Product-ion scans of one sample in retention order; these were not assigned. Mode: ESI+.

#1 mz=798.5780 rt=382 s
149.0236(1);
184.0728(4);
185.0762(1);
313.2723(1);
385.2732(10);
391.2859(4);
414.2775(5);
544.3394(2);
599.5030(11);
601.5101(1);
613.5560(10);
657.5272(5);
740.5253(9);
798.5700(100)

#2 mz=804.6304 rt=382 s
184.0738(18);
414.2722(2);
576.5063(3);
605.5353(3);
619.5599(3);
621.4860(2);
649.5172(3);
717.5457(2);
746.5695(100);
761.4510(5)

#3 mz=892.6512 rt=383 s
184.0724(12);
834.6041(100);
892.6392(57)

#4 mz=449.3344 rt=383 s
59.0630(100)

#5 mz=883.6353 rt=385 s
605.5510(19);
606.5552(100);
866.5851(17)

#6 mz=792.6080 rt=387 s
184.0732(12);
605.5493(2);
606.5533(3);
607.5572(14);
651.5342(100);
652.5408(3);
734.5703(44)

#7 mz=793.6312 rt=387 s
184.0729(10);
608.5613(4);
651.5347(8);
652.5382(100);
734.5704(4);
735.5739(34)

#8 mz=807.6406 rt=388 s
184.0735(24);
185.0751(1);
605.5552(1);
623.4980(1);
652.5447(2);
734.5674(7);
735.5803(1);
789.6394(1);
807.6346(100)

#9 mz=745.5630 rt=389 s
124.9997(2);
184.0737(100);
185.0766(16);
573.4904(4);
602.5229(3);
604.5294(12);
697.4791(7);
734.5719(44);
735.5765(11);
743.2194(2)

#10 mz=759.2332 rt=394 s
184.0729(100);
185.0761(11);
186.0783(3);
496.3398(2);
605.5490(7);
698.4828(7);
734.5918(2);
734.6196(3);
735.5699(7);
756.5533(5);
756.5858(3);
757.5647(8)

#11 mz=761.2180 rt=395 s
86.0980(5);
125.0001(10);
184.0727(100);
184.8568(5);
184.9612(6);
185.0750(31);
496.3406(3);
497.3435(3);
578.5219(2);
759.1603(17)

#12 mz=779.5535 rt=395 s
478.3300(16);
479.3301(2);
504.3466(18);
505.3502(3);
577.5187(7);
578.5178(2);
610.5300(2);
638.4278(2);
638.5245(5);
651.4375(5);
739.4636(3);
760.5873(3);
761.5883(4);
779.5596(100)

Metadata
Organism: Mus musculus
Genotype: wild type
Material: macrophages
Treatment: palmitate + oleate
Method: QTOF positive mode
Data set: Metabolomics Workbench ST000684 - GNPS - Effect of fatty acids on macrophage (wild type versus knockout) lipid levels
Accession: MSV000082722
